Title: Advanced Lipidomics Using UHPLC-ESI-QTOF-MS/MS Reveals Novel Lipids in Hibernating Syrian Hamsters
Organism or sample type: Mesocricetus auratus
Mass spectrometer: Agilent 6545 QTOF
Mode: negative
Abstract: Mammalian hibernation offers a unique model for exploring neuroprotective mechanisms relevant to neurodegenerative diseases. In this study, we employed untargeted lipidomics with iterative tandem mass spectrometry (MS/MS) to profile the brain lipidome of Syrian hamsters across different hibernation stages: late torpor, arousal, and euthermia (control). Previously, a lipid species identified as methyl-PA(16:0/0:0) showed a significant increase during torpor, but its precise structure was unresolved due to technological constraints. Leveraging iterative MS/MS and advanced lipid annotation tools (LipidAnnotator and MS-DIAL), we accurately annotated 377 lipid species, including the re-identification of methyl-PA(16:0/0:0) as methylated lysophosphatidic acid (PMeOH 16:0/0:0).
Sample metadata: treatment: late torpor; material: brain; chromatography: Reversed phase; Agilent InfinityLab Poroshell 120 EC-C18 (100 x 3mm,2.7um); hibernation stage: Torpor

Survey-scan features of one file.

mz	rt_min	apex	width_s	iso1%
115.040	0.72	7.6e3	4	-
106.981	0.72	7.5e3	2	-
231.088	0.72	6.8e3	2	-
129.055	0.72	6.3e3	3	-
144.067	0.72	6.2e3	4	-
205.071	0.72	5.0e3	3	-
185.081	0.72	4.9e3	2	-
329.123	0.72	4.8e3	3	-
163.024	0.72	4.7e3	2	-
287.113	0.72	4.7e3	3	-
294.080	0.72	4.3e3	2	-
175.060	0.72	4.2e3	2	-
229.072	0.72	4.2e3	3	-
289.032	0.72	4.1e3	2	-
159.029	0.72	4.0e3	3	-
246.989	0.72	4.0e3	2	-
156.066	0.72	4.0e3	4	-
147.029	0.72	3.9e3	3	-
311.113	0.72	3.8e3	7	-
290.088	0.72	3.6e3	2	-
247.082	0.72	3.6e3	3	-
203.057	0.72	3.5e3	3	-
261.097	0.72	3.4e3	3	-
210.007	0.72	3.3e3	3	-
196.027	0.72	3.3e3	2	-
289.093	0.72	3.2e3	4	-
185.045	0.72	3.2e3	5	-
116.036	0.72	3.1e3	3	-
345.118	0.72	3.0e3	4	-
175.097	0.72	3.0e3	2	-
189.040	0.72	3.0e3	3	-
315.108	0.72	3.0e3	4	-
453.176	0.72	2.9e3	4	-
100.040	0.72	2.8e3	5	-
260.078	0.72	2.8e3	4	-
413.181	0.72	2.7e3	3	-
142.051	0.72	2.6e3	4	-
455.191	0.72	2.6e3	4	-
100.077	0.72	2.6e3	3	-
252.055	0.72	2.6e3	2	-
205.035	0.72	2.5e3	2	-
231.051	0.72	2.5e3	3	-
216.088	0.72	2.5e3	3	-
347.134	0.72	2.5e3	6	-
283.081	0.72	2.4e3	6	-
415.196	0.72	2.4e3	2	-
341.123	0.72	2.4e3	4	-
157.050	0.72	2.4e3	11	-
161.006	0.72	2.3e3	2	-
191.056	0.72	2.3e3	4	-
160.062	0.72	2.3e3	4	-
127.076	0.72	2.3e3	17	-
369.154	0.72	2.2e3	3	-
253.072	0.72	2.2e3	3	-
257.067	0.72	2.1e3	3	-
469.170	0.72	2.1e3	4	-
230.104	0.72	2.1e3	2	-
331.103	0.72	2.0e3	4	-
254.069	0.72	2.0e3	2	-
401.146	0.72	2.0e3	4	-
231.123	0.72	1.9e3	9	-
361.113	0.72	1.9e3	4	-
251.056	0.72	1.9e3	2	-
112.076	0.72	1.9e3	3	-
333.118	0.72	1.9e3	2	-
319.103	0.72	1.8e3	4	-
359.134	0.72	1.8e3	3	-
244.119	0.72	1.8e3	2	-
313.091	0.72	1.8e3	9	-
204.052	0.72	1.8e3	6	-
371.134	0.72	1.8e3	3	-
198.077	0.72	1.7e3	4	-
431.191	0.72	1.7e3	6	-
471.185	0.72	1.7e3	4	-
373.112	0.72	1.6e3	3	-
140.035	0.72	1.6e3	2	-
158.046	0.72	1.5e3	3	-
339.108	0.72	1.5e3	7	-
157.014	0.72	1.5e3	3	-
279.086	0.72	1.5e3	8	-
451.160	0.72	1.5e3	6	-
305.124	0.72	1.4e3	2	-
240.051	0.72	1.4e3	5	-
429.175	0.72	1.4e3	2	-
413.144	0.72	1.3e3	4	-
126.057	0.72	1.3e3	3	-
417.141	0.72	1.3e3	4	-
149.045	0.72	1.3e3	2	-
339.034	0.72	1.3e3	3	-
411.164	0.72	1.2e3	3	-
255.050	0.72	1.2e3	3	-
266.035	0.72	1.2e3	3	-
219.087	0.73	7.8e3	2	-
144.030	0.73	7.7e3	2	-
257.103	0.73	6.0e3	2	-
259.118	0.73	5.4e3	2	-
275.113	0.73	5.4e3	2	-
108.045	0.73	5.2e3	2	-
243.087	0.73	5.1e3	3	-
175.024	0.73	5.0e3	2	-
241.107	0.73	4.9e3	4	-
421.185	0.73	4.9e3	8	-
145.014	0.73	4.5e3	4	-
109.065	0.73	4.5e3	5	-
201.077	0.73	4.5e3	3	-
313.128	0.73	4.4e3	4	-
139.076	0.73	4.4e3	2	-
255.087	0.73	4.1e3	3	-
258.099	0.73	4.1e3	2	-
397.186	0.73	3.9e3	2	-
171.066	0.73	3.9e3	4	-
437.180	0.73	3.8e3	3	-
259.083	0.73	3.8e3	2	-
271.082	0.73	3.7e3	5	-
215.093	0.73	3.6e3	3	-
227.092	0.73	3.6e3	3	-
233.103	0.73	3.5e3	3	-
141.055	0.73	3.5e3	4	-
215.056	0.73	3.5e3	4	-
315.144	0.73	3.4e3	3	-
331.139	0.73	3.4e3	4	-
269.102	0.73	3.4e3	3	-
103.003	0.73	3.4e3	2	-
439.196	0.73	3.4e3	3	-
141.092	0.73	3.3e3	2	-
423.201	0.73	3.2e3	9	-
297.097	0.73	3.2e3	4	-
327.108	0.73	3.2e3	6	-
213.040	0.73	3.2e3	3	-
245.103	0.73	3.2e3	3	-
213.076	0.73	3.0e3	4	-
299.113	0.73	3.0e3	9	-
241.072	0.73	2.8e3	4	-
172.062	0.73	2.7e3	4	-
158.082	0.73	2.6e3	2	-
367.139	0.73	2.6e3	9	-
307.114	0.73	2.6e3	2	-
383.133	0.73	2.5e3	4	-
225.077	0.73	2.3e3	3	-
139.005	0.73	2.2e3	3	-
227.056	0.73	2.1e3	3	-
343.138	0.73	1.9e3	3	-
295.080	0.73	1.8e3	4	-
247.118	0.73	1.8e3	3	-
197.045	0.73	1.8e3	8	-
289.128	0.73	1.8e3	2	-
186.078	0.73	1.6e3	6	-
441.212	0.73	1.6e3	13	-
435.165	0.73	1.5e3	8	-
365.123	0.73	1.0e3	5	-
162.893	0.74	6.3e3	2	-
232.046	0.74	5.5e3	2	-
160.896	0.74	5.4e3	2	-
214.048	0.74	2.8e3	5	-
201.039	0.74	5.9e3	3	-
1083.983	0.74	5.5e3	3	27
171.028	0.74	4.5e3	3	-
203.020	0.74	2.6e3	1	-
154.012	0.74	2.0e3	4	-
184.002	0.74	1.7e3	4	-
181.071	0.75	7.3e3	2	-
137.025	0.75	5.7e3	6	-
356.117	0.75	4.2e3	2	-
243.061	0.75	4.2e3	3	-
103.040	0.75	3.7e3	4	-
222.134	0.75	3.7e3	2	-
239.077	0.75	3.6e3	2	-
143.035	0.75	3.2e3	10	-
242.076	0.75	2.9e3	2	-
222.097	0.75	2.9e3	2	-
183.005	0.75	1.8e3	2	-
230.986	0.75	1.6e3	4	-
108.902	0.75	1.6e3	2	-
212.065	0.76	7.8e3	2	-
227.064	0.76	5.6e3	2	-
325.126	0.76	4.2e3	5	-
223.019	0.76	4.1e3	2	-
125.024	0.76	3.8e3	10	-
1085.893	0.76	3.4e3	3	-
131.070	0.76	3.2e3	4	-
170.044	0.76	3.2e3	3	-
184.061	0.76	3.0e3	5	-
228.039	0.76	3.0e3	2	-
320.997	0.76	2.7e3	2	-
298.114	0.76	2.5e3	3	-
305.023	0.76	2.3e3	2	-
451.328	0.76	2.1e3	12	-
314.088	0.76	1.8e3	2	-
238.993	0.76	1.8e3	3	-
251.991	0.76	1.6e3	3	-
206.010	0.76	1.6e3	4	-
132.067	0.76	1.4e3	3	-
200.033	0.76	1.1e3	2	-
359.123	0.76	1.0e3	3	-
234.019	0.76	1.0e3	2	-
271.117	0.77	3.4e3	7	-
355.138	0.77	2.8e3	8	-
287.089	0.77	2.7e3	3	-
418.974	0.77	2.0e3	3	-
336.971	0.77	1.9e3	2	-
363.131	0.77	1.9e3	4	-
243.039	0.77	1.9e3	3	-
158.989	0.77	1.6e3	2	-
169.986	0.77	1.5e3	5	-
434.948	0.77	1.4e3	2	-
396.128	0.77	1.3e3	4	-
341.118	0.77	1.2e3	3	-
187.097	0.78	4.9e3	6	-
143.071	0.78	2.7e3	15	-
164.039	0.78	2.5e3	6	-
369.174	0.78	1.9e3	3	-
317.100	0.78	1.4e3	3	-
362.148	0.78	1.2e3	2	-
267.962	0.78	1.0e3	2	-
143.107	0.79	7.1e3	4	-
239.091	0.79	4.6e3	7	-
125.061	0.79	3.5e3	8	-
155.071	0.79	3.0e3	10	-
293.103	0.79	2.8e3	8	-
205.052	0.79	1.9e3	4	-
219.066	0.79	1.8e3	5	-
167.036	0.79	1.5e3	9	-
280.983	0.79	1.5e3	4	-
291.120	0.79	1.4e3	6	-
417.212	0.79	1.1e3	4	-
376.162	0.79	1.1e3	3	-
295.118	0.79	6.4e3	6	24
139.040	0.79	4.7e3	10	-
109.029	0.79	4.2e3	13	-
153.055	0.79	3.6e3	11	-
301.129	0.79	2.3e3	12	-
228.064	0.79	1.7e3	3	-
250.075	0.79	1.6e3	4	-
165.055	0.80	7.0e3	4	-
200.129	0.80	6.8e3	4	-
123.045	0.80	4.6e3	8	-
167.071	0.80	4.4e3	5	-
141.055	0.80	4.3e3	4	-
157.087	0.80	3.8e3	6	-
221.081	0.80	3.7e3	6	-
113.060	0.80	3.5e3	5	-
181.086	0.80	3.2e3	13	-
107.050	0.80	3.2e3	6	-
183.066	0.80	3.1e3	9	-
251.092	0.80	3.0e3	8	-
403.174	0.80	2.8e3	6	-
165.091	0.80	2.2e3	8	-
181.051	0.80	2.1e3	5	-
212.092	0.80	2.0e3	5	-
349.128	0.80	2.0e3	6	-
131.046	0.80	1.9e3	8	-
207.066	0.80	1.9e3	6	-
309.133	0.80	1.7e3	10	-
215.106	0.80	1.6e3	3	-
404.183	0.80	1.4e3	2	-
344.136	0.80	1.3e3	3	-
293.079	0.80	1.3e3	2	-
161.097	0.80	1.2e3	4	-
443.195	0.80	1.1e3	5	-
137.060	0.81	7.4e3	6	-
127.113	0.81	7.4e3	4	-
151.113	0.81	7.0e3	4	-
159.102	0.81	6.8e3	3	-
223.097	0.81	6.4e3	7	-
277.108	0.81	5.4e3	4	23
214.145	0.81	5.2e3	6	-
201.113	0.81	5.2e3	4	-
279.123	0.81	5.0e3	8	27
213.113	0.81	4.8e3	4	-
201.076	0.81	3.9e3	4	-
149.060	0.81	3.8e3	4	-
267.124	0.81	3.8e3	7	-
151.075	0.81	3.6e3	9	-
253.107	0.81	3.4e3	9	-
283.117	0.81	3.3e3	10	-
211.097	0.81	3.3e3	7	-
195.065	0.81	3.1e3	6	-
123.081	0.81	3.1e3	6	-
217.108	0.81	3.0e3	5	-
175.076	0.81	2.9e3	4	-
113.097	0.81	2.9e3	4	-
265.106	0.81	2.8e3	6	-
237.077	0.81	2.8e3	5	-
419.169	0.81	2.8e3	8	-
321.133	0.81	2.8e3	5	-
191.071	0.81	2.7e3	6	-
263.092	0.81	2.3e3	6	-
135.081	0.81	2.1e3	6	-
137.097	0.81	2.1e3	9	-
395.169	0.81	2.0e3	6	-
323.149	0.81	2.0e3	8	-
337.128	0.81	1.9e3	6	-
307.118	0.81	1.8e3	5	-
333.164	0.81	1.7e3	3	-
215.103	0.81	1.7e3	3	-
429.212	0.81	1.7e3	8	-
353.161	0.81	1.7e3	8	-
203.106	0.81	1.6e3	9	-
451.198	0.81	1.6e3	6	-
353.123	0.81	1.6e3	9	-
177.055	0.81	1.5e3	9	-
259.097	0.81	1.5e3	2	-
133.066	0.81	1.4e3	5	-
483.220	0.81	1.4e3	6	-
414.178	0.81	1.3e3	4	-
429.178	0.81	1.2e3	4	-
193.050	0.81	1.1e3	6	-
287.127	0.81	1.1e3	5	-
249.112	0.82	7.3e3	5	22
115.076	0.82	6.9e3	5	-
235.097	0.82	6.8e3	4	19
177.092	0.82	6.5e3	5	16
179.069	0.82	5.8e3	2	-
399.201	0.82	5.5e3	5	29
233.118	0.82	4.7e3	5	-
189.092	0.82	4.0e3	4	-
251.128	0.82	3.7e3	12	-
405.190	0.82	3.7e3	6	-
163.076	0.82	3.3e3	6	-
209.081	0.82	3.3e3	8	-
253.082	0.82	3.2e3	2	-
193.086	0.82	3.1e3	8	-
121.065	0.82	3.0e3	4	-
385.222	0.82	2.9e3	6	-
255.123	0.82	2.8e3	7	-
197.081	0.82	2.7e3	10	-
397.185	0.82	2.6e3	6	-
136.034	0.82	2.6e3	9	-
339.144	0.82	2.5e3	6	-
170.118	0.82	2.4e3	4	-
433.187	0.82	2.4e3	3	-
303.123	0.82	2.2e3	4	-
305.137	0.82	2.1e3	5	-
327.143	0.82	2.0e3	7	-
247.097	0.82	1.9e3	5	-
596.247	0.82	1.9e3	5	-
276.067	0.82	1.9e3	2	-
161.060	0.82	1.8e3	4	-
415.192	0.82	1.8e3	5	-
357.156	0.82	1.7e3	9	-
465.210	0.82	1.6e3	9	-
401.216	0.82	1.6e3	6	-
435.202	0.82	1.6e3	4	-
159.080	0.82	1.6e3	5	-
163.040	0.82	1.5e3	5	-
147.080	0.82	1.4e3	6	-
427.198	0.82	1.4e3	10	-
343.138	0.82	1.4e3	6	-
495.223	0.82	1.3e3	7	-
249.077	0.82	1.3e3	5	-
373.151	0.82	1.2e3	5	-
121.029	0.83	5.4e3	4	-
239.128	0.83	4.3e3	8	-
228.160	0.83	4.1e3	3	-
205.086	0.83	3.7e3	6	-
562.242	0.83	3.1e3	4	40
580.252	0.83	3.1e3	4	-
578.237	0.83	2.9e3	4	-
231.102	0.83	2.9e3	5	-
139.113	0.83	2.9e3	7	-
168.042	0.83	2.5e3	10	-
261.112	0.83	2.5e3	6	-
590.273	0.83	2.5e3	4	-
379.175	0.83	2.3e3	7	-
242.140	0.83	2.2e3	4	-
335.149	0.83	2.0e3	7	-
419.205	0.83	1.8e3	4	-
293.138	0.83	1.8e3	10	-
233.081	0.83	1.7e3	6	-
311.151	0.83	1.7e3	5	-
177.128	0.83	1.6e3	7	-
453.212	0.83	1.5e3	9	-
479.227	0.83	1.5e3	3	-
337.164	0.83	1.4e3	7	-
467.226	0.83	1.4e3	7	-
481.242	0.83	1.3e3	11	-
463.210	0.83	1.3e3	3	-
481.206	0.83	1.3e3	7	-
416.193	0.83	1.2e3	3	-
544.233	0.83	1.2e3	5	-
411.167	0.83	1.2e3	5	-
451.232	0.83	1.1e3	11	-
275.128	0.83	1.1e3	5	-
425.179	0.83	1.1e3	9	-
347.186	0.84	7.7e3	8	26
239.068	0.84	6.1e3	2	-
289.141	0.84	4.4e3	4	-
345.169	0.84	4.3e3	3	27
393.228	0.84	4.3e3	5	31
409.222	0.84	3.7e3	6	33
141.092	0.84	3.5e3	10	-
245.139	0.84	3.4e3	8	-
427.233	0.84	3.4e3	6	31
215.128	0.84	3.3e3	4	-
389.194	0.84	3.0e3	6	-
407.206	0.84	2.9e3	5	40
560.226	0.84	2.1e3	4	-
443.226	0.84	2.1e3	6	-
592.287	0.84	2.0e3	5	54
608.283	0.84	1.8e3	5	-
